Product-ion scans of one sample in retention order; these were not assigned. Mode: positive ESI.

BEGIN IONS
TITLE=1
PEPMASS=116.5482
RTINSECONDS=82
96.037 16
105.038 100
114.046 54
115.008 20
END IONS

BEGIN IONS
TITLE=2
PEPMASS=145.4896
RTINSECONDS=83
102.973 17
115.970 57
124.976 71
133.974 24
135.837 5
136.940 43
138.992 23
142.985 100
143.988 19
END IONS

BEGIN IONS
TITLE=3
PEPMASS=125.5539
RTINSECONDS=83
84.961 100
89.966 48
90.085 27
102.970 32
105.038 11
106.960 28
107.950 28
114.055 23
123.055 58
END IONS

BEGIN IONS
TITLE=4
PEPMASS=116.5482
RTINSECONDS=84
74.976 18
78.025 19
96.035 31
97.994 21
99.005 20
105.038 65
105.129 14
107.963 16
114.045 100
115.008 11
END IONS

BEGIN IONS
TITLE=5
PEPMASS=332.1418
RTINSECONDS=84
104.065 17
148.094 17
173.033 16
191.060 14
195.926 15
210.077 13
218.830 16
219.020 15
219.054 69
237.064 100
241.058 14
250.860 16
260.895 18
267.874 24
276.909 54
283.890 16
294.917 70
303.079 15
306.901 19
312.930 20
313.923 14
314.914 18
END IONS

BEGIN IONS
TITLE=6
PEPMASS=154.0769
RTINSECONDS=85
96.034 3
99.046 3
105.040 9
106.039 3
114.043 5
115.007 4
119.036 3
120.964 3
125.054 8
132.087 2
133.021 2
133.041 3
134.059 10
134.940 2
135.971 3
136.074 4
142.987 3
144.028 3
151.028 6
154.075 100
END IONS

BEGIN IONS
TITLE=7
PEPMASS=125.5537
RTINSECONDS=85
84.961 100
88.964 18
96.032 30
99.004 44
104.932 19
105.110 14
106.120 14
106.989 14
107.973 21
108.996 33
115.009 18
116.997 19
120.979 16
END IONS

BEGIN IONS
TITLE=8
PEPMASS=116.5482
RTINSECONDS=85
79.015 13
90.054 22
98.952 14
105.037 38
114.044 100
END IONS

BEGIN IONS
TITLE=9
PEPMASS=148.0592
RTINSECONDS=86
84.958 17
96.036 56
105.038 77
105.086 7
113.034 31
114.046 52
115.006 23
117.047 19
126.046 28
127.978 18
130.009 10
133.019 64
134.063 18
135.974 28
139.053 100
140.053 32
144.009 25
145.021 34
END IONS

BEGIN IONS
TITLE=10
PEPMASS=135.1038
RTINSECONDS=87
99.079 31
100.987 41
106.991 31
117.096 100
118.095 47
131.977 52
END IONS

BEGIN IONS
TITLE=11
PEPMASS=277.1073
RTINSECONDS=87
131.998 8
166.095 10
170.057 6
173.047 6
194.906 15
198.957 9
207.064 8
209.061 8
212.924 12
216.944 5
219.056 28
235.023 6
236.954 7
237.060 29
239.097 6
248.936 7
249.989 8
251.077 16
252.961 10
259.966 5
275.040 6
277.105 100
END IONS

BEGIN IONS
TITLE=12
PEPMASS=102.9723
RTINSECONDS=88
79.020 62
84.960 100
88.025 58
97.029 30
102.970 69
END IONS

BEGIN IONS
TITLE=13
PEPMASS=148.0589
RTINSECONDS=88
87.032 24
96.034 18
98.977 22
105.039 18
114.026 23
114.045 62
115.010 24
117.040 51
120.982 17
126.042 23
130.002 15
133.013 14
133.984 19
135.925 4
138.993 12
139.051 100
140.047 28
148.057 52
END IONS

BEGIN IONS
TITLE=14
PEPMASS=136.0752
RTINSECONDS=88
101.886 13
105.036 13
105.098 1
114.048 11
115.003 10
117.049 13
121.066 4
124.050 11
125.973 11
131.975 10
136.072 100
END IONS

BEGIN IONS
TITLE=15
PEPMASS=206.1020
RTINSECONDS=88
139.053 100
141.025 11
146.058 11
148.057 58
159.091 8
160.094 11
165.036 11
170.966 9
188.067 14
188.971 25
189.073 25
END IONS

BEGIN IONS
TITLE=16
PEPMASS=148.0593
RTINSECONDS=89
84.960 17
87.030 27
88.954 11
96.034 98
103.015 21
104.031 19
105.040 100
114.042 48
117.020 16
120.986 17
125.042 5
126.040 8
130.018 12
133.020 29
134.019 19
139.055 30
139.170 21
148.061 27
END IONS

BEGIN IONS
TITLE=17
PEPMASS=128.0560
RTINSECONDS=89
87.028 7
105.039 100
105.068 6
112.994 8
114.044 99
115.006 30
117.003 8
117.047 7
118.013 12
123.056 8
126.055 8
END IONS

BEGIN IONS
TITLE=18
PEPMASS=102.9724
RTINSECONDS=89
79.020 26
84.961 72
88.023 100
94.995 12
102.970 22
END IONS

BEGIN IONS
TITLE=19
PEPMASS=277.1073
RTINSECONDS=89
154.073 6
191.063 7
194.908 7
198.932 9
201.054 8
209.070 6
212.923 9
219.051 8
221.929 7
230.937 7
234.950 18
235.026 7
235.951 7
237.059 25
250.937 7
252.956 7
255.926 6
257.968 20
258.967 8
260.050 8
267.953 6
277.104 100
END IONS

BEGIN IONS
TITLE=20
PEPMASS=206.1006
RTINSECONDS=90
134.944 18
139.053 100
144.083 14
147.035 16
148.056 80
152.950 17
165.040 13
169.940 19
182.002 24
183.947 29
186.967 22
187.025 14
188.977 24
189.054 17
190.003 8
194.910 14
195.054 17
END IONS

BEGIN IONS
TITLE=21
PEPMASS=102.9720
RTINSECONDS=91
84.960 100
89.022 13
90.021 14
94.992 14
102.971 9
END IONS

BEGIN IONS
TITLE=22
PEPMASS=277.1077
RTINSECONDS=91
98.069 9
133.019 8
189.043 7
194.918 8
197.019 9
201.915 10
208.069 6
212.919 21
213.922 7
214.127 5
216.964 5
219.057 6
224.924 8
225.041 5
234.951 9
235.024 5
237.064 18
252.957 9
266.955 14
267.948 13
268.958 6
277.107 100
END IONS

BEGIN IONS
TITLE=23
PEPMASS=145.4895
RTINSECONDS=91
84.961 100
97.955 27
104.011 36
117.063 44
118.035 39
125.973 37
127.016 40
128.017 8
133.869 25
133.947 25
133.985 86
134.070 22
134.159 19
END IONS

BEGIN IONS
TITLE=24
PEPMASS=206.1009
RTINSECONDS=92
95.053 17
95.083 13
120.078 13
126.044 19
139.052 100
141.960 10
148.059 51
159.972 14
186.964 11
188.977 4
189.078 13
190.052 20
191.125 7
195.053 14
200.988 11
202.955 15
END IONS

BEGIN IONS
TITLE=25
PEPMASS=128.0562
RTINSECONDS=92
86.957 20
87.029 18
96.031 24
98.999 17
105.037 47
114.044 100
115.006 17
116.009 14
117.051 24
118.037 19
END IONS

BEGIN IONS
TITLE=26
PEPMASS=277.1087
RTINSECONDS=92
114.054 5
120.065 4
170.960 4
173.046 5
198.931 9
207.057 4
212.921 21
216.946 5
219.013 9
219.054 10
230.927 8
234.953 16
235.038 5
237.067 9
250.941 4
251.066 4
251.079 4
258.251 4
259.051 8
259.116 5
267.958 4
277.105 100
END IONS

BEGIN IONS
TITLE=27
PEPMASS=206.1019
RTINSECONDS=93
84.959 15
113.964 10
117.038 42
139.051 100
148.059 58
163.946 24
165.029 10
166.037 14
170.961 13
188.973 18
189.041 15
189.976 12
195.047 20
203.934 12
END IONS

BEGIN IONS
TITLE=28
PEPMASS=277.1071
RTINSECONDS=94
81.069 5
114.090 5
139.031 6
169.032 4
180.956 5
189.033 3
194.910 5
198.951 3
201.167 5
207.055 7
215.883 5
219.060 9
230.928 4
233.072 4
236.963 4
237.065 11
249.101 3
252.963 19
258.935 8
266.059 4
266.942 3
277.107 100
END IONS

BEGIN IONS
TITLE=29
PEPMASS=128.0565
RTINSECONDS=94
96.036 41
105.039 55
105.093 5
105.140 4
109.027 14
114.043 100
115.009 19
116.912 6
117.013 12
126.058 18
128.053 22
END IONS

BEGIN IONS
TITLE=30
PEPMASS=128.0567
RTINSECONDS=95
98.861 4
99.005 11
105.040 66
114.044 100
115.007 20
116.010 8
116.965 5
117.014 7
126.051 24
END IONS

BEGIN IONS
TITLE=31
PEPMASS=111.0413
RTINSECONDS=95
88.024 100
92.964 12
99.011 44
99.971 12
END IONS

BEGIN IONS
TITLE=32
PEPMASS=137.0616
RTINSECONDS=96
84.959 72
91.056 44
102.969 72
105.041 68
114.043 100
117.045 50
117.091 52
119.047 17
120.982 42
126.046 42
133.020 33
135.047 15
END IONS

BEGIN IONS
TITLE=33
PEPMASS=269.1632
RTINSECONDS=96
135.105 24
145.088 11
157.085 13
163.093 8
194.911 13
198.926 19
207.123 8
216.948 11
233.959 7
234.030 10
234.955 100
239.929 13
248.185 3
248.955 7
250.939 16
252.960 64
253.075 8
253.931 11
END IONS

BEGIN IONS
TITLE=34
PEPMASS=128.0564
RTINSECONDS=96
83.080 13
96.032 65
99.004 21
99.082 11
105.038 100
106.037 12
110.013 8
110.024 10
114.042 48
117.044 15
END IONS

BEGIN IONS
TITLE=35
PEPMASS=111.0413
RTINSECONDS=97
79.020 53
82.063 49
88.020 49
97.008 40
97.028 100
109.041 44
END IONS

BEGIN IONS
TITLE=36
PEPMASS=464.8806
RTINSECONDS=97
246.872 23
282.105 25
306.342 23
318.923 21
333.863 30
342.787 20
350.871 23
359.874 25
374.828 28
385.887 19
388.916 27
392.860 22
410.840 75
427.103 25
428.853 100
430.852 21
434.841 21
446.862 80
447.866 46
448.865 26
450.849 19
464.882 29
END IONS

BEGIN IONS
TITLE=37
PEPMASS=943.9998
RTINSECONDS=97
488.130 2
580.770 4
671.779 10
680.828 11
693.711 14
708.916 8
754.138 13
772.677 7
774.670 9
833.599 8
851.183 8
855.634 9
944.000 100
END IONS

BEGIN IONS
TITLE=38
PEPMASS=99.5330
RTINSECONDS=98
79.018 100
88.026 99
97.031 68
END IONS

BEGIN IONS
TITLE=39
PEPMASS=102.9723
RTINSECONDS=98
79.020 34
84.960 100
88.022 29
97.031 69
100.039 35
102.972 48
END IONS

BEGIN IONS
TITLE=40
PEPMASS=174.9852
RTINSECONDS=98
106.995 6
129.022 6
133.987 6
136.979 6
138.968 9
139.962 4
144.027 6
154.074 40
156.964 7
157.971 2
158.003 13
158.969 5
174.985 100
END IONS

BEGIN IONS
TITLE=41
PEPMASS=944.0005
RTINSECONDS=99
265.889 21
412.838 19
427.963 18
636.746 4
662.215 19
672.004 11
720.955 3
747.545 5
760.684 7
943.993 100
END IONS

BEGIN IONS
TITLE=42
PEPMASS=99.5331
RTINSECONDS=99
79.019 53
88.024 100
97.029 57
END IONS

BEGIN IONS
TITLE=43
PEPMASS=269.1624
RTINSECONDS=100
103.084 21
142.023 17
146.091 17
157.085 61
157.109 20
163.094 14
189.110 16
198.929 34
203.914 16
208.137 15
216.941 36
225.137 14
232.953 31
234.953 100
239.930 19
248.944 22
249.983 16
250.938 64
251.085 19
251.915 25
252.962 78
269.164 67
END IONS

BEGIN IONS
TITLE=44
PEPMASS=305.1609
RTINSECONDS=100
96.088 9
111.125 12
136.072 9
157.088 7
206.888 11
211.064 5
212.915 3
227.082 12
229.070 7
246.112 13
248.933 5
263.901 12
264.168 11
266.959 9
268.935 9
273.127 7
274.056 8
286.925 8
288.144 6
293.170 8
297.182 3
305.158 100
END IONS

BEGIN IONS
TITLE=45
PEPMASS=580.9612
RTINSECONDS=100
272.964 31
296.847 47
312.154 34
332.873 42
392.108 51
392.828 43
410.841 93
412.845 32
423.489 54
424.903 40
428.856 100
432.841 33
446.863 100
446.908 32
448.901 31
458.833 40
464.885 62
466.988 52
482.887 31
488.155 37
562.956 68
580.956 84
END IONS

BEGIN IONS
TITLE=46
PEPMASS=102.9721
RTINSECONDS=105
79.018 23
84.961 100
88.026 15
91.028 22
94.991 22
97.027 19
102.972 28
END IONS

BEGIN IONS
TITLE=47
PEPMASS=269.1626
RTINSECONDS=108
89.062 27
107.074 11
117.082 11
119.073 15
133.078 13
135.104 19
135.122 12
139.048 13
142.056 14
145.088 26
151.104 9
165.111 10
207.126 13
208.923 8
211.202 9
214.207 12
214.924 15
229.086 14
234.956 74
235.976 11
252.964 47
269.159 100
END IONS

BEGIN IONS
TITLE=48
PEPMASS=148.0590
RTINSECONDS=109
95.027 4
104.030 4
116.962 3
117.040 18
118.039 3
122.041 4
125.025 4
126.044 30
133.019 6
135.051 4
139.052 100
140.050 5
141.058 3
148.057 60
END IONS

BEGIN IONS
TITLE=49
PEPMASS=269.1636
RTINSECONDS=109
89.061 11
95.086 16
122.065 12
133.088 14
135.107 10
145.085 12
146.089 22
157.082 24
177.115 11
179.023 10
182.901 14
195.127 12
198.929 26
216.939 17
230.934 12
232.933 10
234.954 26
238.913 17
245.079 13
250.941 16
252.962 100
269.162 17
END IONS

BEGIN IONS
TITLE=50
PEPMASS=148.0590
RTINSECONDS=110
84.961 6
95.028 6
104.033 5
105.038 6
114.042 7
117.040 10
124.978 5
126.045 32
139.052 100
139.137 6
140.052 8
144.034 5
148.057 82
END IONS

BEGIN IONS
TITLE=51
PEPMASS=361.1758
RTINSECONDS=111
146.097 80
157.082 61
166.091 56
181.111 53
183.116 47
187.030 79
211.256 92
235.069 52
261.880 100
263.115 45
264.113 53
274.885 91
289.156 70
290.907 72
293.863 98
302.123 53
303.118 60
306.906 43
323.221 58
340.916 49
345.141 53
359.177 51
END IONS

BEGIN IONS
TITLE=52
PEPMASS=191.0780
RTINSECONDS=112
84.961 12
117.093 10
125.988 24
138.046 18
138.935 10
138.953 6
143.997 39
144.022 17
148.037 9
157.128 11
162.007 50
163.009 7
164.000 10
174.944 14
174.964 6
184.997 8
188.029 8
191.076 100
END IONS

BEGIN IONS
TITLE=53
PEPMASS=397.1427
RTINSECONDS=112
205.050 5
207.063 5
214.919 4
219.055 16
225.064 5
226.003 4
239.054 4
243.050 4
257.107 4
263.044 4
263.072 5
279.077 7
289.102 7
293.024 5
298.895 8
307.105 19
310.911 4
330.263 5
349.938 5
351.133 100
352.139 13
370.875 4
END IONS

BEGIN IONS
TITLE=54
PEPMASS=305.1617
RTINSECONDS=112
96.093 25
124.078 30
151.029 26
157.084 12
164.075 41
166.086 17
171.034 26
207.056 22
209.072 23
211.070 39
212.915 13
231.016 20
242.916 23
271.062 27
277.919 14
286.936 34
287.083 23
288.933 21
296.927 8
303.142 100
303.208 20
END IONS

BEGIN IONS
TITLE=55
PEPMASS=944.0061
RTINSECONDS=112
590.711 49
631.725 21
633.805 41
643.342 78
664.824 100
696.849 58
765.643 51
831.633 10
831.691 14
844.679 94
846.656 91
884.620 59
922.019 63
END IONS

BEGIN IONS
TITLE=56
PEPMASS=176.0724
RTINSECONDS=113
116.981 6
119.038 5
125.022 2
127.948 6
130.074 3
131.963 2
132.044 11
138.944 3
138.963 3
139.987 3
140.955 4
149.041 1
154.058 17
155.008 1
156.975 6
157.080 3
157.975 4
158.006 7
159.968 4
164.958 2
174.079 4
176.070 100
END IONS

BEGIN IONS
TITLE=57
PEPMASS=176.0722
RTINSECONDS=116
107.050 1
117.036 1
124.976 2
125.005 2
125.052 1
126.041 2
132.042 3
133.976 2
136.073 2
138.964 1
139.059 2
141.047 3
142.048 1
142.987 1
144.026 2
148.017 1
154.059 13
155.049 2
156.973 2
158.000 2
159.968 2
176.070 100
END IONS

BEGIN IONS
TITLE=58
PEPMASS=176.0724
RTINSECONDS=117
87.048 1
96.996 1
100.989 1
119.001 1
132.043 2
133.049 2
139.964 1
141.050 1
145.056 1
152.956 1
154.056 13
154.930 1
155.042 1
155.060 1
156.974 1
157.087 2
157.979 1
158.971 2
167.031 1
171.027 1
173.995 2
176.071 100
END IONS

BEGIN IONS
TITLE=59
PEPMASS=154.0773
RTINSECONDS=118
84.959 8
118.938 8
123.001 18
125.004 16
134.065 15
144.101 10
151.028 11
154.074 100
END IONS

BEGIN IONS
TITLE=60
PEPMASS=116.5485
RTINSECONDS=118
105.038 63
106.038 32
114.019 34
114.044 100
END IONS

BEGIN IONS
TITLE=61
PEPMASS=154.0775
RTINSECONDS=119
102.969 24
107.092 42
117.939 25
125.007 26
125.060 17
133.976 33
145.069 24
149.010 5
151.033 38
154.076 100
END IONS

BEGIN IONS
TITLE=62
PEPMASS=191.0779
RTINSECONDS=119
84.960 17
109.080 4
118.087 40
124.043 8
125.989 38
132.903 22
138.044 33
143.999 9
144.100 29
159.872 7
160.138 7
160.172 7
160.202 3
173.109 14
174.973 14
178.972 16
181.034 16
191.077 100
END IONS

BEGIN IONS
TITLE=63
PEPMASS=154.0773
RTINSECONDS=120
105.043 28
114.047 23
115.007 18
118.091 18
125.006 35
131.975 26
133.976 25
134.063 61
137.060 12
142.050 19
151.031 12
154.077 100
END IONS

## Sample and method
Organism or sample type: Homo sapiens
Acquired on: maXis
Preparation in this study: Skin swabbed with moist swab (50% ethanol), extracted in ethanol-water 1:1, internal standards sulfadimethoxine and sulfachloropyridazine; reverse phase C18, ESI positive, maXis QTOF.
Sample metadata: clinical group: healthy; extract: ethanol-water 1:1; material: facial skin swab; method: C18 reverse phase, ESI positive, maXis
Data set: Shiseido skin samples
Keywords: skin, beauty products
